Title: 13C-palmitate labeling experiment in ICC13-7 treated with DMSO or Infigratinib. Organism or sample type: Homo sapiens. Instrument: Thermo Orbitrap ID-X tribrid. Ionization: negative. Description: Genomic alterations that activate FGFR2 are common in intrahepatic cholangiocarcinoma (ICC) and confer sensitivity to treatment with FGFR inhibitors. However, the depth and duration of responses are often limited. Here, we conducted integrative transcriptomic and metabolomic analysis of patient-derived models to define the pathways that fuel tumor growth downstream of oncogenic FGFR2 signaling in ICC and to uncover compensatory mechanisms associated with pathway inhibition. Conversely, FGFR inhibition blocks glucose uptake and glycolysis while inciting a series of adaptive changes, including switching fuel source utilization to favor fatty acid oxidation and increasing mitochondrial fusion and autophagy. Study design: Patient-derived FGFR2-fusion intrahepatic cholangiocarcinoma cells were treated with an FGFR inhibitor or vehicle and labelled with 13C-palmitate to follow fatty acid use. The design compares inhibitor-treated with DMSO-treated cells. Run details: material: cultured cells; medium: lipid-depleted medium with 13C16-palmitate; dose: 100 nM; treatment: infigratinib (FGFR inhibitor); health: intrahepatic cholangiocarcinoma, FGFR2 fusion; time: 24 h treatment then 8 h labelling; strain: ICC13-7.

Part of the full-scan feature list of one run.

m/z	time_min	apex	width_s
141.924	4.28	1.9e5	17
159.066	4.28	9.1e4	9
76.970	4.31	1.4e6	9
126.905	4.31	1.5e5	23
175.043	4.32	1.0e6	5
161.914	4.32	2.4e5	7
85.030	4.34	4.5e5	25
123.989	4.34	1.5e5	5
147.066	4.34	1.4e5	21
129.056	4.34	1.2e5	14
236.087	4.34	1.1e5	30
121.029	4.36	4.3e5	15
127.076	4.36	1.7e5	9
194.906	4.36	1.4e5	14
176.043	4.36	9.9e4	11
131.071	4.36	8.5e4	14
115.040	4.38	1.2e6	5
159.066	4.38	9.5e4	11
156.052	4.38	8.3e4	9
175.043	4.40	1.2e6	7
134.895	4.40	3.3e5	23
115.004	4.40	1.7e5	9
146.966	4.40	1.5e5	7
115.040	4.42	1.3e6	7
212.075	4.42	7.5e5	16
123.989	4.42	1.3e5	11
193.054	4.42	9.9e4	8
141.924	4.43	1.9e5	4
119.071	4.43	1.1e5	7
115.040	4.46	1.5e6	4
134.047	4.46	2.9e5	29
127.076	4.46	8.8e4	5
176.043	4.46	8.5e4	5
182.013	4.46	8.4e4	16
115.040	4.47	1.1e6	8
161.914	4.47	3.5e5	9
127.076	4.49	8.0e4	5
141.924	4.51	1.8e5	13
186.114	4.51	1.7e5	7
157.051	4.51	1.6e5	18
166.018	4.51	9.1e4	11
176.043	4.53	9.4e4	7
115.040	4.55	1.5e6	9
161.914	4.55	5.4e5	7
134.895	4.55	1.7e5	5
123.989	4.57	1.5e5	10
175.043	4.58	1.2e6	4
117.929	4.58	1.0e5	7
100.986	4.58	8.1e4	11
121.029	4.61	2.7e5	9
194.906	4.61	1.3e5	9
146.966	4.62	2.1e5	4
157.051	4.62	1.4e5	9
121.029	4.68	2.5e5	19
87.009	4.68	2.3e5	11
161.914	4.69	6.7e5	9
176.047	4.69	1.3e5	11
194.906	4.69	1.1e5	4
76.970	4.72	1.2e6	9
146.966	4.72	2.9e5	9
123.989	4.72	1.5e5	19
274.060	4.72	1.4e5	45
186.114	4.72	9.2e4	11
141.924	4.73	1.8e5	7
87.009	4.76	3.1e5	9
157.051	4.76	1.6e5	11
73.030	4.76	1.5e5	29
194.906	4.76	1.0e5	5
161.914	4.77	7.8e5	9
145.051	4.77	8.4e4	9
124.984	4.79	8.8e4	20
103.040	4.81	1.3e5	7
157.051	4.81	1.3e5	7
194.906	4.83	1.1e5	4
161.914	4.88	6.9e5	7
146.966	4.88	2.7e5	7
157.051	4.88	1.4e5	7
76.970	4.91	1.2e6	13
161.914	4.92	7.1e5	7
146.966	4.96	2.3e5	8
157.051	4.96	1.8e5	7
194.906	4.96	1.5e5	7
122.976	4.96	1.4e5	9
207.069	4.98	3.3e5	11
89.024	4.98	1.8e5	22
115.040	4.99	1.6e6	5
175.043	4.99	1.4e6	4
117.929	4.99	2.2e5	5
111.020	4.99	2.0e5	5
178.051	4.99	1.1e5	9
177.032	4.99	8.5e4	11
73.030	5.02	6.2e5	16
121.029	5.02	1.8e5	25
180.034	5.02	1.1e5	16
134.895	5.03	2.0e5	7
194.906	5.03	1.7e5	5
157.051	5.03	1.6e5	7
176.043	5.03	1.4e5	14
117.929	5.03	1.3e5	7
115.004	5.03	1.3e5	7
117.056	5.03	9.5e4	8
116.929	5.07	1.4e6	4
147.066	5.07	1.7e5	15
193.054	5.07	1.4e5	17
116.928	5.11	1.5e6	3
103.040	5.11	5.4e5	12
111.020	5.11	3.6e5	10
194.906	5.11	1.6e5	4
127.076	5.11	1.3e5	13
129.019	5.11	1.3e5	7
122.976	5.13	2.1e5	8
177.040	5.13	9.5e4	30
116.929	5.14	1.5e6	4
131.072	5.14	1.8e5	7
145.051	5.17	1.9e5	22
312.172	5.17	1.4e5	45
233.046	5.17	9.7e4	195
103.040	5.18	8.2e5	7
134.895	5.18	3.9e5	40
193.054	5.18	1.5e5	7
129.019	5.18	1.4e5	4
159.066	5.18	1.0e5	13
127.076	5.20	1.1e5	24
131.071	5.22	2.8e5	11
141.924	5.22	2.0e5	31
176.043	5.22	1.4e5	16
297.153	5.24	4.3e5	92
157.051	5.24	2.4e5	16
194.906	5.24	2.0e5	9
147.066	5.24	2.0e5	7
136.892	5.24	1.2e5	5
111.020	5.25	4.4e5	9
178.051	5.25	1.8e5	7
117.929	5.25	1.8e5	7
129.019	5.25	1.4e5	9
176.047	5.28	2.1e5	19
114.934	5.28	1.5e5	11
234.081	5.28	1.0e5	31
103.040	5.29	1.1e6	9
134.895	5.29	4.2e5	7
131.071	5.29	4.0e5	18
122.976	5.29	3.2e5	13
117.929	5.29	3.1e5	18
166.018	5.29	2.8e5	7
193.054	5.29	1.7e5	7
180.034	5.29	1.7e5	7
213.078	5.31	1.0e5	11
113.061	5.31	8.4e4	18
175.043	5.33	1.5e6	3
111.020	5.33	2.5e5	9
134.895	5.33	2.3e5	6
149.044	5.33	1.2e5	10
207.069	5.35	6.7e5	13
147.066	5.35	2.0e5	7
176.043	5.35	1.6e5	7
85.030	5.35	1.4e5	45
117.929	5.37	3.1e5	15
194.906	5.37	1.7e5	9
161.082	5.37	8.6e4	37
111.020	5.39	4.6e5	15
145.051	5.39	1.9e5	9
141.924	5.39	1.8e5	7
103.040	5.40	6.9e5	9
134.895	5.40	4.6e5	15
178.051	5.40	3.9e5	13
157.051	5.40	2.7e5	28
186.114	5.40	2.4e5	5
180.058	5.40	2.0e5	20
156.052	5.40	1.6e5	9
311.169	5.43	9.2e5	123
166.018	5.43	4.5e5	7
325.184	5.43	4.0e5	92
122.976	5.43	3.7e5	15
71.014	5.43	1.2e5	62
526.165	5.43	1.1e5	22
103.040	5.44	1.1e6	10
130.051	5.44	2.6e5	9
156.052	5.44	1.3e5	9
177.040	5.44	1.1e5	18
166.018	5.46	4.2e5	7
87.009	5.46	4.1e5	22
186.114	5.46	2.9e5	8
180.034	5.46	2.9e5	26
192.049	5.46	2.8e5	31
262.579	5.46	2.6e5	27
149.044	5.46	2.4e5	15
289.119	5.46	2.1e5	20
176.043	5.46	1.5e5	9
194.906	5.46	1.3e5	4
113.061	5.46	1.0e5	13
71.050	5.46	9.4e4	27
116.043	5.48	1.7e5	7
141.924	5.48	1.6e5	10
129.019	5.50	1.3e5	9
180.058	5.51	3.2e5	9
111.020	5.51	2.6e5	11
130.051	5.51	2.0e5	7
121.029	5.51	8.4e4	9
249.055	5.54	1.0e5	38
127.076	5.54	9.0e4	9
140.986	5.55	1.7e5	5
194.906	5.55	1.5e5	4
116.043	5.55	1.5e5	16
166.018	5.57	4.6e5	29
191.028	5.57	3.1e5	22
131.071	5.57	2.3e5	3
175.043	5.59	1.6e6	4
192.017	5.59	1.2e5	7
164.050	5.59	8.1e4	10
134.895	5.61	4.0e5	16
113.061	5.61	9.2e4	34
178.051	5.62	1.2e6	11
180.058	5.62	5.9e5	4
130.051	5.62	3.5e5	9
131.071	5.62	3.0e5	11
111.020	5.62	2.6e5	11
173.082	5.62	1.1e5	37
103.040	5.65	1.2e6	19
87.009	5.65	2.1e5	16
197.028	5.65	1.8e5	24
176.043	5.65	1.6e5	7
194.906	5.65	1.4e5	9
177.040	5.65	1.2e5	13
192.017	5.65	1.1e5	10
204.067	5.65	9.5e4	22
168.025	5.65	8.7e4	31
103.040	5.66	6.8e5	8
178.051	5.66	6.0e5	4
113.036	5.66	1.1e5	31
213.078	5.68	1.1e5	18
194.049	5.68	1.0e5	7
237.055	5.68	9.6e4	52
97.030	5.68	9.1e4	51
115.040	5.70	1.5e6	5
140.986	5.70	2.1e5	7
180.058	5.72	1.2e6	3
140.986	5.72	4.7e5	10
147.066	5.72	1.2e5	7
175.043	5.74	1.3e6	5
178.051	5.74	1.0e6	8
180.058	5.74	7.2e5	9
130.051	5.74	2.1e5	7
134.895	5.74	2.0e5	7
79.957	5.76	1.3e5	40
131.071	5.77	2.4e5	7
194.906	5.77	1.4e5	4
144.030	5.77	9.2e4	4
160.062	5.77	8.6e4	9
140.986	5.80	9.2e5	7
130.051	5.80	3.6e5	16
122.976	5.80	3.4e5	7
194.049	5.80	1.3e5	19
129.019	5.80	1.2e5	13
114.936	5.80	1.1e5	16
184.020	5.80	1.0e5	25
115.041	5.80	8.3e4	7
143.057	5.81	6.6e5	16
134.895	5.81	5.2e5	11
117.929	5.81	2.3e5	22
193.054	5.81	2.0e5	32
176.043	5.81	1.9e5	9
136.892	5.81	1.5e5	16
145.051	5.81	1.1e5	11
113.036	5.81	9.9e4	18
149.044	5.83	1.5e5	15
194.906	5.83	1.3e5	4
197.028	5.83	9.8e4	19
179.054	5.85	8.0e5	7
122.976	5.85	2.4e5	9
140.986	5.87	1.4e6	7
136.068	5.87	2.2e5	11
176.043	5.87	1.8e5	4
177.040	5.87	1.3e5	13
213.078	5.87	1.1e5	11
134.061	5.88	2.7e5	13
130.051	5.88	2.3e5	5
160.062	5.88	1.2e5	9
114.936	5.88	1.2e5	13
129.019	5.88	1.1e5	8
140.986	5.91	1.5e6	7
157.051	5.91	2.7e5	53
152.002	5.91	1.8e5	4
194.906	5.91	1.1e5	9
173.082	5.91	8.1e4	15
179.054	5.92	6.9e5	4
134.895	5.94	4.4e5	7
314.091	5.94	1.5e5	18
240.085	5.94	1.1e5	18
218.107	5.94	9.7e4	11
157.077	5.94	8.3e4	4
430.175	5.94	8.1e4	20
178.051	5.96	1.5e6	5
175.043	5.96	1.3e6	4
140.986	5.96	5.5e5	4
115.040	5.96	4.9e5	10
143.058	5.96	1.7e5	4
157.051	5.96	1.4e5	4
88.040	5.98	5.6e5	18
281.099	5.98	2.5e5	18
131.071	5.98	2.2e5	11
220.108	5.98	1.9e5	16
145.051	5.98	1.1e5	7
160.062	5.98	1.1e5	15
149.044	5.98	1.1e5	41
146.082	5.98	1.0e5	11
147.066	5.98	8.1e4	7
140.986	5.99	1.5e6	11
168.067	5.99	3.7e5	11
181.051	5.99	8.9e4	10
212.075	6.02	1.2e6	80
115.040	6.02	6.7e5	7
134.895	6.02	3.9e5	9
437.214	6.02	3.5e5	14
176.043	6.02	2.2e5	11
318.029	6.02	2.1e5	18
403.120	6.02	9.8e4	62
218.107	6.02	9.1e4	9
175.043	6.03	1.2e6	5
157.077	6.03	2.5e5	9
115.004	6.03	1.4e5	13
141.924	6.03	1.4e5	11
289.102	6.06	6.3e5	14
333.091	6.06	3.0e5	11
193.054	6.06	2.5e5	14
208.073	6.06	1.3e5	69
181.051	6.06	1.1e5	7
152.002	6.07	2.2e5	5
167.035	6.07	1.3e5	9
129.019	6.07	8.7e4	17
152.002	6.10	8.6e5	11
167.035	6.10	3.3e5	11
144.067	6.10	2.2e5	12
95.980	6.10	1.8e5	179
96.977	6.10	1.2e5	57
312.172	6.10	1.2e5	44
116.930	6.10	1.1e5	9
77.970	6.10	9.6e4	158
100.986	6.10	9.5e4	46
175.043	6.11	1.6e6	5
180.058	6.11	7.6e5	8
103.040	6.11	5.7e5	12
115.040	6.11	4.4e5	11
134.895	6.11	4.1e5	32
168.067	6.11	3.6e5	15
143.057	6.11	3.0e5	5
166.018	6.11	2.4e5	14
194.049	6.11	1.5e5	5
144.067	6.11	1.3e5	12
114.936	6.11	1.2e5	23
115.004	6.11	1.1e5	15
194.906	6.11	1.0e5	9
141.924	6.11	9.1e4	7
140.986	6.13	1.2e6	11
143.057	6.13	9.7e5	14
167.035	6.13	2.6e5	9
122.976	6.13	2.4e5	19
180.058	6.15	1.5e6	9
178.051	6.15	6.1e5	5
152.002	6.19	7.4e5	8
143.058	6.19	3.3e5	5
168.067	6.19	2.1e5	5
136.892	6.19	1.3e5	43
133.051	6.19	8.7e4	32
89.024	6.21	1.1e6	7
212.075	6.21	1.0e6	9
130.051	6.21	2.8e5	17
228.127	6.21	2.5e5	21
117.929	6.21	1.8e5	18
213.012	6.21	1.2e5	44
367.143	6.21	1.1e5	47
194.906	6.21	9.9e4	5
185.082	6.21	9.3e4	14
143.057	6.22	1.0e6	18
175.043	6.22	9.9e5	7
116.929	6.22	5.2e5	5
115.040	6.22	1.5e5	8
180.058	6.25	1.5e6	19
194.049	6.25	1.2e6	5
176.043	6.25	2.1e5	12
215.090	6.25	9.9e4	35
180.058	6.26	7.6e5	8
143.058	6.26	2.5e5	5
142.036	6.26	2.1e5	12
115.004	6.26	9.4e4	7
132.012	6.26	9.2e4	7
194.049	6.29	1.3e6	5
140.986	6.29	5.5e5	28
495.167	6.29	1.5e5	47
185.082	6.29	1.3e5	5
194.906	6.29	8.5e4	9
129.019	6.29	8.5e4	21
152.002	6.30	1.8e5	9
455.187	6.33	2.1e5	51
459.146	6.33	1.1e5	49
116.928	6.34	4.7e5	9
115.040	6.34	1.2e5	7
193.054	6.37	3.3e5	14
103.040	6.37	2.9e5	16
132.012	6.37	1.2e5	14
199.098	6.37	1.0e5	7
